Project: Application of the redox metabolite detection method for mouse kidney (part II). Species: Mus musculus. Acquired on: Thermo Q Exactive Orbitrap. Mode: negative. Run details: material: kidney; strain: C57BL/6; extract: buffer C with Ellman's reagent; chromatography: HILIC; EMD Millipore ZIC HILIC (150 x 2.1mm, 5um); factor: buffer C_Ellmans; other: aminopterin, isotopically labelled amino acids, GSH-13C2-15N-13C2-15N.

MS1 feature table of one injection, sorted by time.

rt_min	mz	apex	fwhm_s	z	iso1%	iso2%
8.36	191.039	4.7e5	22	-	-	-
8.36	319.031	3.5e5	27	-	-	-
8.36	396.096	2.0e5	16	-	-	-
8.36	237.029	1.9e5	16	-	-	-
8.36	166.999	1.7e5	10	-	-	-
8.36	182.007	1.6e5	10	-	-	-
8.36	372.125	1.4e5	12	-	-	-
8.36	373.142	1.4e5	9	-	-	-
8.36	385.133	1.2e5	10	-	-	-
8.36	100.040	1.1e5	22	-	-	-
8.36	213.186	9.6e4	9	-	-	-
8.36	395.100	9.4e4	9	-	-	-
8.36	404.023	8.0e4	6	-	-	-
8.36	379.105	7.7e4	12	-	-	-
8.36	290.990	7.5e4	9	-	-	-
8.36	203.989	6.7e4	9	-	-	-
8.36	309.018	6.7e4	13	-	-	-
8.39	372.115	2.3e5	11	1	21	-
8.39	380.101	2.1e5	16	1	20	-
8.39	394.097	1.7e5	11	-	-	-
8.39	219.028	1.7e5	13	-	-	-
8.39	305.052	1.5e5	13	-	-	-
8.39	345.104	1.1e5	14	-	-	-
8.39	364.106	9.8e4	13	-	-	-
8.39	169.087	8.7e4	18	-	-	-
8.39	113.061	7.5e4	15	-	-	-
8.39	254.698	7.2e4	4	-	-	-
8.39	349.076	6.7e4	10	-	-	-
8.41	244.067	1.4e5	10	-	-	-
8.41	386.035	8.0e4	12	-	-	-
8.41	87.009	8.5e5	34	-	-	-
8.41	285.046	6.1e5	19	-	-	-
8.41	382.063	4.3e5	16	1	16	-
8.41	154.015	4.0e5	24	-	-	-
8.41	355.089	3.6e5	12	1	18	-
8.41	243.046	3.5e5	15	-	-	-
8.41	284.049	1.8e5	18	-	-	-
8.41	315.396	1.6e5	4	3	40	-
8.41	363.023	1.6e5	9	-	-	-
8.41	221.052	1.3e5	12	-	-	-
8.41	320.063	1.3e5	16	-	-	-
8.41	125.900	1.2e5	7	-	-	-
8.41	199.000	9.9e4	24	-	-	-
8.41	259.011	8.6e4	8	-	-	-
8.41	364.087	7.5e4	10	-	-	-
8.41	363.151	6.9e4	7	-	-	-
8.44	99.009	7.5e5	50	-	-	-
8.44	295.885	5.1e5	25	1	13	71
8.44	181.064	2.3e5	7	-	-	-
8.44	288.120	1.9e5	10	1	6	-
8.44	207.068	1.9e5	19	-	-	-
8.44	204.057	1.5e5	15	-	-	-
8.44	320.092	1.3e5	12	-	-	-
8.44	376.137	1.3e5	11	-	-	-
8.44	373.099	1.1e5	15	-	-	-
8.44	607.939	1.0e5	28	-	-	-
8.44	96.985	9.3e4	21	-	-	-
8.44	136.004	8.7e4	13	-	-	-
8.44	328.061	8.1e4	10	-	-	-
8.44	243.034	7.7e4	4	-	-	-
8.44	231.051	7.2e4	3	-	-	-
8.44	216.088	6.7e4	10	-	-	-
8.44	386.068	6.6e4	9	-	-	-
8.46	381.981	3.7e5	30	-	-	-
8.46	303.466	1.9e5	19	2	32	-
8.46	157.087	1.6e5	46	-	-	-
8.46	114.020	1.5e5	21	-	-	-
8.46	284.125	1.5e5	19	-	-	-
8.46	171.066	1.3e5	166	-	-	-
8.46	123.009	9.9e4	16	-	-	-
8.46	398.111	8.9e4	7	-	-	-
8.46	185.082	8.2e4	27	-	-	-
8.46	361.135	8.1e4	8	-	-	-
8.48	290.088	6.5e4	15	-	-	-
8.49	111.009	8.9e5	31	-	-	-
8.49	90.971	3.5e5	138	-	-	-
8.49	96.977	3.1e5	53	-	-	-
8.49	122.968	1.5e5	21	-	-	-
8.49	348.058	1.0e5	15	-	-	-
8.49	188.939	8.5e4	13	-	-	-
8.49	110.025	8.1e4	21	-	-	-
8.51	369.121	8.2e5	12	1	16	-
8.51	151.004	3.7e5	16	-	-	-
8.51	166.999	3.4e5	15	-	-	-
8.51	172.958	2.2e5	37	-	-	-
8.51	368.125	2.1e5	12	-	-	-
8.51	140.984	1.3e5	13	-	-	-
8.51	102.056	9.8e4	25	-	-	-
8.51	144.030	8.5e4	33	-	-	-
8.51	299.880	8.4e4	28	-	-	-
8.51	125.900	8.0e4	9	-	-	-
8.51	172.025	7.4e4	28	-	-	-
8.53	249.150	4.3e5	69	-	-	-
8.53	142.999	7.0e5	7	-	-	-
8.53	170.018	1.1e5	22	-	-	-
8.53	182.010	1.0e5	19	-	-	-
8.53	118.015	8.4e4	27	-	-	-
8.53	343.031	7.0e4	10	-	-	-
8.56	347.026	5.4e5	21	1	15	-
8.56	218.031	2.9e5	46	-	-	-
8.56	168.012	2.6e5	15	-	-	-
8.56	332.012	1.7e5	6	-	-	-
8.56	236.005	1.6e5	18	-	-	-
8.56	194.991	1.4e5	25	-	-	-
8.56	385.116	1.2e5	15	1	27	-
8.56	250.153	9.0e4	13	-	-	-
8.56	275.054	7.6e4	7	-	-	-
8.56	99.045	6.9e4	28	-	-	-
8.56	361.041	6.6e4	12	-	-	-
8.58	255.992	1.4e5	15	-	-	-
8.58	112.988	6.2e5	33	-	-	-
8.58	217.030	5.9e5	16	-	-	-
8.58	84.009	5.5e5	59	-	-	-
8.58	151.004	3.0e5	6	-	-	-
8.58	152.981	1.3e5	24	-	-	-
8.58	231.062	1.2e5	11	-	-	-
8.58	364.052	1.2e5	18	-	-	-
8.58	293.051	8.3e4	19	-	-	-
8.58	119.050	7.3e4	18	-	-	-
8.58	74.992	6.9e4	10	-	-	-
8.58	107.991	6.7e4	6	-	-	-
8.58	405.968	6.6e4	13	-	-	-
8.58	427.127	6.5e4	4	-	-	-
8.61	99.009	8.1e5	7	-	-	-
8.61	148.033	1.8e5	43	-	-	-
8.61	146.046	1.7e5	16	-	-	-
8.61	216.036	1.4e5	15	-	-	-
8.61	242.052	1.4e5	17	-	-	-
8.61	302.959	1.2e5	13	-	-	-
8.61	203.104	8.8e4	15	-	-	-
8.61	311.396	7.8e4	4	-	-	-
8.61	212.002	7.6e4	13	-	-	-
8.61	156.943	7.5e4	25	-	-	-
8.61	112.012	7.4e4	9	-	-	-
8.61	187.061	6.8e4	15	-	-	-
8.63	353.073	4.1e5	16	-	-	-
8.63	141.017	2.8e5	19	-	-	-
8.63	385.981	1.5e5	15	-	-	-
8.63	205.160	1.1e5	34	-	-	-
8.63	185.155	1.0e5	28	-	-	-
8.63	361.007	9.9e4	13	-	-	-
8.63	195.059	8.4e4	6	-	-	-
8.63	156.982	8.4e4	7	-	-	-
8.63	405.089	6.6e4	15	-	-	-
8.63	217.083	6.6e4	6	-	-	-
8.66	308.099	3.6e5	15	1	15	-
8.66	189.088	2.1e5	16	-	-	-
8.66	127.999	1.9e5	43	-	-	-
8.66	368.109	1.5e5	10	1	27	-
8.66	108.004	9.5e4	15	-	-	-
8.66	213.002	9.0e4	21	-	-	-
8.66	370.100	8.1e4	17	-	-	-
8.66	255.019	6.9e4	22	-	-	-
8.68	387.078	4.9e5	12	-	-	-
8.68	283.030	3.3e5	13	-	-	-
8.68	298.115	3.2e5	13	-	-	-
8.68	310.078	2.4e5	13	1	22	-
8.68	323.079	1.5e5	15	-	-	-
8.68	102.028	1.4e5	13	-	-	-
8.68	292.068	1.3e5	12	-	-	-
8.68	461.131	1.2e5	6	-	-	-
8.68	381.032	1.2e5	23	-	-	-
8.68	193.072	1.1e5	18	-	-	-
8.68	463.094	1.1e5	7	-	-	-
8.68	299.025	1.0e5	13	-	-	-
8.68	282.034	1.0e5	13	-	-	-
8.68	294.993	8.0e4	14	-	-	-
8.68	475.057	7.8e4	7	-	-	-
8.68	354.077	6.9e4	13	-	-	-
8.68	210.034	6.8e4	7	-	-	-
8.70	366.109	2.7e5	12	-	-	-
8.71	143.035	6.5e5	27	-	-	-
8.71	353.054	6.1e5	11	1	17	-
8.71	383.101	6.0e5	9	1	10	-
8.71	219.070	5.9e5	13	-	-	-
8.71	245.012	2.3e5	15	-	-	-
8.71	610.611	1.9e5	13	-	-	-
8.71	184.991	1.8e5	16	-	-	-
8.71	187.022	1.5e5	13	-	-	-
8.71	382.105	1.5e5	9	-	-	-
8.71	388.082	1.0e5	9	-	-	-
8.71	176.044	8.4e4	10	-	-	-
8.71	191.067	8.0e4	13	-	-	-
8.71	263.002	7.2e4	10	-	-	-
8.71	74.025	6.7e4	9	-	-	-
8.73	352.094	3.1e5	10	-	-	-
8.73	401.058	3.0e5	19	1	21	-
8.73	359.120	3.0e5	16	1	17	-
8.73	83.014	2.6e5	4	-	-	-
8.73	163.073	2.2e5	15	-	-	-
8.73	153.017	2.0e5	18	-	-	-
8.73	125.024	1.3e5	21	-	-	-
8.73	686.104	1.1e5	7	1	34	-
8.73	123.061	1.1e5	9	-	-	-
8.73	185.155	9.1e4	7	-	-	-
8.73	395.065	9.0e4	7	-	-	-
8.73	397.080	8.9e4	9	1	43	-
8.73	547.169	8.6e4	9	-	-	-
8.73	141.002	8.5e4	10	-	-	-
8.73	74.994	8.4e4	9	-	-	-
